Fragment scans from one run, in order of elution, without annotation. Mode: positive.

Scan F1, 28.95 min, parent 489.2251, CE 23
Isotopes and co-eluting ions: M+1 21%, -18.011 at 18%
57.9523;6
91.1230;6
117.9741;5
134.9844;6
263.1552;5
282.9088;6
309.8539;6
313.2788;6
363.0487;6
489.2255;100

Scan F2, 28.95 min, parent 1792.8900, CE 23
172.4179;35
202.0891;52
205.7463;33
228.9583;100
228.9739;86
238.1836;49
246.2083;34
259.4649;35
460.6659;37
499.6364;41
505.3167;39
521.2504;35
915.7823;42
1195.7666;39

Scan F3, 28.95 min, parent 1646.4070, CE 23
202.0893;100
239.2407;61
245.6255;69
248.4729;56
348.4039;56
467.8350;53
824.2228;66

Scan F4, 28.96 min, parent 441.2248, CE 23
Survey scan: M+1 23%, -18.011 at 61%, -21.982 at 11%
73.7374;4
74.5973;4
75.0033;3
98.2701;4
151.3088;4
202.0894;6
441.2247;100

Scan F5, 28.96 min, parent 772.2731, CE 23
142.1612;17
202.0778;100
271.8478;15
369.1210;15
492.9673;17
657.8210;17

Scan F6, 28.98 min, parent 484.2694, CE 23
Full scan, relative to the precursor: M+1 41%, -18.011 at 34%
62.9462;14
159.0256;16
193.9710;14
202.0776;100
276.9864;14
385.1179;14
484.2750;29

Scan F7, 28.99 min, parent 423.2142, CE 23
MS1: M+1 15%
78.0267;8
155.1493;7
202.0778;49
203.0826;7
226.0349;7
228.9708;35
330.3058;9
381.7332;10
423.2136;100

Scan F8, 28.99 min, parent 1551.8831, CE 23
202.0781;100
203.0818;29
213.7076;27
217.1478;29
228.9640;59
230.5103;28
241.5442;26
301.7321;29
322.7725;27
560.4957;28
573.8929;26
707.0593;27
952.4077;28
1144.2205;31

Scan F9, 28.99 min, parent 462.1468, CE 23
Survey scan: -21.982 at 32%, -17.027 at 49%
53.9535;17
65.9787;18
93.0459;18
159.0882;21
202.0773;100
312.1986;19
457.5058;19

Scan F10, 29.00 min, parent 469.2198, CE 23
83.0380;14
88.9782;17
110.9500;15
189.0127;16
202.0774;100
203.0814;24
219.0542;16
228.9588;49
228.9741;35
230.1413;18
336.9125;17
469.2165;83

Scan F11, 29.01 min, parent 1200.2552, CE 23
188.0226;20
202.0779;100
209.0203;22
284.2657;21
309.7464;18
342.9341;25
421.7390;22
573.1973;24
588.3604;27
705.3569;19
864.6014;23
988.0404;21

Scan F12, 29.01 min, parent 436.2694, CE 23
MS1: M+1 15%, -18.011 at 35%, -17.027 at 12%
58.9193;73
88.9817;76
147.9999;69
195.9885;82
228.9721;78
261.0129;73
430.7908;100

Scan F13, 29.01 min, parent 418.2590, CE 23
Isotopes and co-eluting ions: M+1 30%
78.8833;89
89.9800;82
228.9678;100
292.7565;72
300.9275;87
353.1588;76

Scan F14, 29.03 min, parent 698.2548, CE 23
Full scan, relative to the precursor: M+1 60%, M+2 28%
99.9383;67
221.0847;74
239.0943;100
252.0333;73
257.8488;76
269.1942;78
322.2303;66
358.1240;67
500.5356;64

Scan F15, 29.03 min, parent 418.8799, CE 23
52.6363;83
57.6999;85
82.3322;94
125.5986;85
138.1793;100
379.7861;96

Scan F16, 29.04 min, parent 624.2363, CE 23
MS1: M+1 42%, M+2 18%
89.9208;21
138.9672;22
228.9701;100
463.9486;33
608.1729;24

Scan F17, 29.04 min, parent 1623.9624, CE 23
167.4127;43
173.1339;42
202.5454;41
228.9637;100
228.9766;45
373.9461;45
798.8715;44

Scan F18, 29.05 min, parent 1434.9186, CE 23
250.8967;79
622.5455;97
624.3719;79
1348.9481;88
1414.4709;100
1424.5688;98

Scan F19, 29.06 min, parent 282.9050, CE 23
60.0770;31
106.1079;32
228.9601;100
228.9752;51
246.1807;30

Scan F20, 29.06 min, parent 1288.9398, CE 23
169.9150;16
177.8824;16
201.9383;16
202.0892;29
224.8373;16
228.9659;100
380.1356;20
501.0259;17
523.4736;17
570.4340;17
725.1104;18
886.6395;17

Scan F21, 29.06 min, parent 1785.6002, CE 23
150.6895;17
163.3876;15
197.3442;14
228.9659;100
394.3400;14
461.7241;14
693.0361;14
989.2520;18
991.6511;15
1000.4803;15

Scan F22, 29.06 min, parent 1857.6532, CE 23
202.0659;100
231.9998;65
602.7429;49
965.7896;49
1655.0754;52

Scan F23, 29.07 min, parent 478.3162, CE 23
88.0588;51
120.0093;57
147.0691;57
221.0527;54
228.9627;100
352.8583;56

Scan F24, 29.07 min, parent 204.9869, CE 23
88.9782;22
204.9867;100

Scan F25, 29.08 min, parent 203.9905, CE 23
53.0389;18
55.9696;20
61.9988;20
87.9820;20
203.9900;100

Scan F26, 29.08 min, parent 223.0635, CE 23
84.0941;18
152.9341;20
223.0634;100

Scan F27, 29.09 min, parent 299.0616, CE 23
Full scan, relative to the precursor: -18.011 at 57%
81.1015;74
81.9936;61
100.9359;61
169.2111;75
202.2085;70
225.0573;67
225.1277;84
228.9634;100
280.7374;68

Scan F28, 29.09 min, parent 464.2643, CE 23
68.0445;98
142.0893;100
422.1203;95
437.9356;99

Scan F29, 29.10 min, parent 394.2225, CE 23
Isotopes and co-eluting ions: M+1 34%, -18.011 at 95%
61.9048;55
155.9879;56
195.9109;52
202.0894;100
228.9724;57

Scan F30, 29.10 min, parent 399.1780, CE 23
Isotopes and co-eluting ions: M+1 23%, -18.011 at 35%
73.0992;2
115.1435;2
242.2829;2
268.0243;2
399.1774;100

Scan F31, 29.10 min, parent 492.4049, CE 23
88.9782;52
202.0894;100
244.2604;53
268.8069;61
282.7278;51
321.6542;56
416.0415;43
418.4834;56

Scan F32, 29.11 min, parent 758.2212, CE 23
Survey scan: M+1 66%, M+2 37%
149.0453;19
202.0659;13
202.0893;11
221.0846;21
225.0431;12
239.0952;18
281.0507;34
299.0616;100
341.0172;10
355.0699;38
359.0283;21
415.0370;34
429.0883;65
503.1063;63

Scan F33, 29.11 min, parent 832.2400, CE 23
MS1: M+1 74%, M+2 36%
90.8989;9
202.0892;16
221.0846;9
228.9644;11
239.0944;12
281.0512;10
299.0616;15
355.0700;100
359.0293;12
415.0378;16
429.0905;12
503.1097;12
598.3192;9
627.5730;10

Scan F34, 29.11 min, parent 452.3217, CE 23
81.8720;89
97.0914;92
110.9386;81
228.9705;100

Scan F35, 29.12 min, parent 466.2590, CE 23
55.9947;94
74.0881;88
221.0594;100
344.8593;97
381.4585;89
417.9012;87
428.8090;98

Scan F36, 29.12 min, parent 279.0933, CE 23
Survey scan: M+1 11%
54.0240;4
71.0440;4
83.9734;4
88.0042;4
164.9565;5
202.0894;9
279.0933;100

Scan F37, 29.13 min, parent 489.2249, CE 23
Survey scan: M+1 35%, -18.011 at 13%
55.9084;6
84.0271;6
91.0576;7
115.0842;6
228.9695;36
257.3065;6
278.8765;7
324.9629;6
369.2787;6
489.2252;100

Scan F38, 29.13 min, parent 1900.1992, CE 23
166.0564;78
173.1653;63
216.3371;65
332.7347;75
377.9756;88
402.7256;77
1042.4556;81
1042.6115;71
1409.5742;77
1548.7119;100

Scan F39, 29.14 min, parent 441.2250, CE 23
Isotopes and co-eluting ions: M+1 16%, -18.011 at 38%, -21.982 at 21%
112.8963;4
129.8916;3
176.2034;3
203.1773;3
375.8969;4
437.5204;4
441.2242;100

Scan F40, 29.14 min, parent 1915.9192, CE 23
152.7355;58
168.1067;61
228.9650;100
272.3900;68
344.1763;59
405.6785;58
454.5227;76
476.3249;65
530.1805;61
552.1535;58
962.8417;66
1125.9424;63
1748.7668;69
1803.0509;73

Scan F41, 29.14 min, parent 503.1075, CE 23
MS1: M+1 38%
82.9132;37
95.8836;38
149.0449;58
228.9721;37
281.0510;72
299.0630;88
359.0283;44
415.0375;100
417.6642;44

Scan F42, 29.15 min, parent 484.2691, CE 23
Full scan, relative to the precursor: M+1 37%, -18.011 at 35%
61.0591;48
211.9870;50
228.9589;60
414.7040;52
484.2737;100

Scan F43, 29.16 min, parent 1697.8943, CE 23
156.0863;76
179.7469;80
221.2163;75
397.0918;96
459.8056;78
781.3898;100
797.9199;75
804.8259;74
979.8162;78
996.6876;79
1458.0558;86

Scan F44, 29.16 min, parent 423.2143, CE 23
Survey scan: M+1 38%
54.0715;6
112.0663;7
288.0218;7
312.3732;8
321.6716;7
423.2132;100

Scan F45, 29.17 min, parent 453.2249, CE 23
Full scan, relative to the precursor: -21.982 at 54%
51.9198;21
88.9783;23
139.9200;25
372.2885;22
453.2253;100

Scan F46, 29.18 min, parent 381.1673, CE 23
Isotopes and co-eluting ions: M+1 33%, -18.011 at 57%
52.0256;6
61.0459;7
181.0737;7
194.0703;6
228.9733;7
312.7253;6
336.7794;6
346.0720;6
381.1668;100

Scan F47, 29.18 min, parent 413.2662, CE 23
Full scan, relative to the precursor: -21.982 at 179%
74.9590;11
86.8695;13
117.8903;11
202.0892;26
228.9677;12
328.1050;10
413.2660;100

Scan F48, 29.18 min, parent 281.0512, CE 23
75.0620;30
170.0619;41
202.0659;73
228.9613;58
228.9739;43
256.1303;37
281.0508;100

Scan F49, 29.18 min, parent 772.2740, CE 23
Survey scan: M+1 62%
80.9477;100
82.9450;84
92.8727;60
181.1770;65
201.9135;63
211.2330;65
236.0569;63
236.7492;69
410.2691;58
502.9371;67

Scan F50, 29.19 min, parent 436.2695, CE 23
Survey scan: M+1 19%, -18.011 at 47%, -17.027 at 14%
68.8678;85
91.9588;86
99.0415;80
101.2514;79
109.2362;89
128.6765;84
228.9624;100
296.4353;85

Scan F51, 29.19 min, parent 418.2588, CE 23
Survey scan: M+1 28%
52.9080;94
54.0844;82
156.9446;83
174.8410;73
178.2163;89
187.0576;85
228.9661;100
377.9314;83

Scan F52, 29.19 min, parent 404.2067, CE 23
51.0587;82
52.7525;90
65.8356;92
77.0277;80
93.7061;100
103.1279;92
297.6682;82

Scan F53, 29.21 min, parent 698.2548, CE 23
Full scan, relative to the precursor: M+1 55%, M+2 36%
80.9479;87
89.1224;54
113.1045;51
164.9207;56
202.0658;100
228.2216;70
228.9683;70
295.1021;74
315.9551;55
369.1228;93
425.6812;55
516.1423;66
687.3878;56

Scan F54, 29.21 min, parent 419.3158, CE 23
82.0680;51
98.0433;50
102.9843;58
142.0899;57
202.0894;100
252.2755;66

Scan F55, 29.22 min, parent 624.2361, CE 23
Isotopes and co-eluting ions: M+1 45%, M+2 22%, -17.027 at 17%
76.0461;50
88.9782;51
109.9499;56
121.0687;50
202.0894;100
262.1083;62
415.8895;57
416.0373;60
507.0726;52

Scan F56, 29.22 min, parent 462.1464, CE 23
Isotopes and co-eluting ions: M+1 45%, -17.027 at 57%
94.1297;26
105.0040;26
105.0412;27
105.0475;26
171.1745;27
189.7717;26
225.7679;28
228.9588;100
228.9744;52
247.2598;29
276.2657;30
426.6567;33

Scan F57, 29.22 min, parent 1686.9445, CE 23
181.4812;59
212.6956;82
228.9650;100
273.7164;76
277.0522;63
358.8772;73
445.4127;67
513.0338;62
765.8944;73
983.6393;72
1263.6378;77

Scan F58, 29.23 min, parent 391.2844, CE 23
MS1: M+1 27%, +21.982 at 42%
52.3072;16
55.1400;19
55.2502;17
55.2910;16
61.7566;21
63.7397;17
67.2751;17
70.6041;16
71.1497;17
112.7057;20
113.4949;17
202.0781;100
267.9459;18
343.5705;16

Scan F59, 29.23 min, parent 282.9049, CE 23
63.8895;19
75.9688;18
202.0773;100
203.0816;16

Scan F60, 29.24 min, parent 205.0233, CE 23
88.9780;16
166.1752;10
202.0774;59
205.0230;100

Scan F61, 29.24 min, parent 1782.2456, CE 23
152.5732;18
178.4165;20
199.6576;18
202.0779;100
229.7649;21
458.7678;24
866.5678;24
988.7013;23
998.4102;26

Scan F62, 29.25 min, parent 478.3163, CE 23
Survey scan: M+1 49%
53.0417;23
167.2174;19
202.0779;100
228.9663;41
229.8251;21
270.1813;18

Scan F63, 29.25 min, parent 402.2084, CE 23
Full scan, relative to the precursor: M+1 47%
78.0020;23
156.8652;26
202.0780;100
211.2540;24
329.7462;22

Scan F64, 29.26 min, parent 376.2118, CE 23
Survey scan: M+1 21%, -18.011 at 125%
50.9633;18
88.9783;21
114.9996;18
202.0780;100
244.1737;18
253.8988;21

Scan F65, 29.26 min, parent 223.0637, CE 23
72.0290;20
144.0514;21
192.1875;19
202.0780;79
203.0843;21
214.7617;18
223.0637;100

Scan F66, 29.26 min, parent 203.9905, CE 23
119.9025;19
151.8480;16
164.0191;15
184.0262;15
202.0784;81
203.9909;100

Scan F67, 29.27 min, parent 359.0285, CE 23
80.0971;17
81.9161;17
112.1317;19
202.0778;100
203.0814;34
290.0836;18

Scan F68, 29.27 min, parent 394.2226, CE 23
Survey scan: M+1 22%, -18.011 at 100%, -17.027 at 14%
82.1123;71
88.9780;100
93.8988;75
228.9663;97
276.0240;79
388.6707;73

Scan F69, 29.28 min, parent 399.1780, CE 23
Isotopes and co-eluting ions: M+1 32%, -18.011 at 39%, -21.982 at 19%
66.0862;2
85.0810;2
127.1017;2
202.0658;5
399.1775;100

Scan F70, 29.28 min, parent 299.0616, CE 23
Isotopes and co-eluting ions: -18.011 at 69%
181.0488;45
202.0894;100
228.9664;64

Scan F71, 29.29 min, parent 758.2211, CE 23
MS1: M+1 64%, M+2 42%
167.0557;13
221.0845;16
225.0428;11
228.9651;22
239.0954;26
281.0515;48
295.1038;12
299.0614;100
341.0189;16
355.0697;67
359.0280;49
415.0356;52
429.0888;85
503.1060;64

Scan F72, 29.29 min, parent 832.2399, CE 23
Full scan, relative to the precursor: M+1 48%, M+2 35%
122.0783;9
202.0891;17
221.0847;18
239.0943;11
281.0512;13
299.0625;28
341.0175;10
354.9491;9
355.0700;100
359.0284;10
415.0352;13
429.0883;18
580.3668;10
830.6559;9

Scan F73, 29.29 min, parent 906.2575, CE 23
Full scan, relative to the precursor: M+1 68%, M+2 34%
100.0788;48
203.9337;49
355.0709;88
389.8192;50
429.0894;100
784.3211;57

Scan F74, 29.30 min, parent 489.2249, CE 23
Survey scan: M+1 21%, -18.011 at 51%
55.9135;5
69.0562;5
88.9783;5
96.9354;5
116.9065;4
175.8588;4
189.1475;5
228.9696;6
257.0959;5
282.1224;6
437.7637;5
458.7249;4
489.2254;100

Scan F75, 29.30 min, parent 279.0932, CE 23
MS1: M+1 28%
61.0843;4
121.8623;5
142.1413;5
167.0920;5
270.7505;5
279.0931;100

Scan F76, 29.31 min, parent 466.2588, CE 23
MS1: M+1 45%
70.9983;37
74.9774;36
118.9019;40
171.9557;38
228.9698;100
233.2792;44
264.2545;48
378.1945;49

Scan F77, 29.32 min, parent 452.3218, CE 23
70.9234;63
117.0770;58
119.1350;58
173.8816;66
202.0894;100
335.2016;64

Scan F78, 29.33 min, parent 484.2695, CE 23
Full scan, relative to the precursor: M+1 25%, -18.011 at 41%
174.1133;35
228.9697;52
284.8875;36
484.2756;100

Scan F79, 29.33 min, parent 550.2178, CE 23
96.9410;90
356.7654;81
411.9751;87
506.3487;100

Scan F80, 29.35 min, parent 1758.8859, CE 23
175.1787;82
180.7714;92
239.0245;89
252.0570;100
252.4504;90
322.3279;80
439.0704;91
928.3450;94
1354.1604;95

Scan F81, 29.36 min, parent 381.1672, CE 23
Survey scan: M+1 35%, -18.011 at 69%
69.0004;6
202.0893;11
305.1250;5
381.1669;100

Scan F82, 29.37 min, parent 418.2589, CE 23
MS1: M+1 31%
58.9204;62
149.8248;66
228.9664;100
333.2929;70

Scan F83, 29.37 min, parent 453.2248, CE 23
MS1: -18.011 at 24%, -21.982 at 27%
50.0295;20
88.9780;32
110.1445;22
155.1970;20
228.9621;100
228.9770;45
408.8355;21
453.2251;91

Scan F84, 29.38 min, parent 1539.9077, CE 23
155.0633;93
202.1555;94
214.1864;96
445.2170;88
463.1489;100
478.4995;98
572.2855;85
619.6302;98
628.8352;82
717.3133;91
788.2317;92

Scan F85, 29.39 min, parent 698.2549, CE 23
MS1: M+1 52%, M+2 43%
127.0347;25
202.0893;57
228.9584;100
228.9739;82
284.2570;31
295.1019;28
335.1200;30
345.6643;24
348.6778;25
354.9070;25
448.2299;27
504.4904;27
680.7468;26
692.2473;30

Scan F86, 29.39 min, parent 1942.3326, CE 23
182.2055;22
193.1203;22
202.0893;42
206.1338;23
223.3065;26
228.9624;100
233.9740;23
296.8164;22
302.7391;24

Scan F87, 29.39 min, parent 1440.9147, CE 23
196.1347;49
202.0893;100
251.2329;58
340.4108;59
507.3949;54
557.8756;50
882.6475;47
975.8235;59
1390.1553;83

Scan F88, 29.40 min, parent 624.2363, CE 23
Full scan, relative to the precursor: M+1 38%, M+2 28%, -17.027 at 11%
70.8917;72
101.1157;72
195.1748;71
228.9662;100
277.0120;74
350.2577;71
507.8069;58
576.8230;72

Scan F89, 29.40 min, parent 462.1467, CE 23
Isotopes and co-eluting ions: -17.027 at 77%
97.0288;53
136.0517;50
142.0205;49
201.2435;45
202.0894;94
228.9605;100
228.9750;80
310.1198;44
383.9932;47
400.1430;47
438.1046;55

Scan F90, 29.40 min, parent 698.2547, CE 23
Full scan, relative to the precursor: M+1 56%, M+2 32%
88.9781;74
97.1079;61
166.0053;50
202.0894;100
355.0245;49
637.8662;58

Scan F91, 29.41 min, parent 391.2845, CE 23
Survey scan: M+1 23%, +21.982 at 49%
88.9785;100
176.9251;73
269.0369;66
314.1387;77
334.4119;81
379.2725;73

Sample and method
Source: Homo sapiens
Mass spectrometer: Thermo Orbitrap Exploris 240
Sample: treatment: mock infection; time: 72 hours post infection; strain: HFF-hTERT fibroblasts; material: cultured fibroblast cells; infection status: Uninfected
Study: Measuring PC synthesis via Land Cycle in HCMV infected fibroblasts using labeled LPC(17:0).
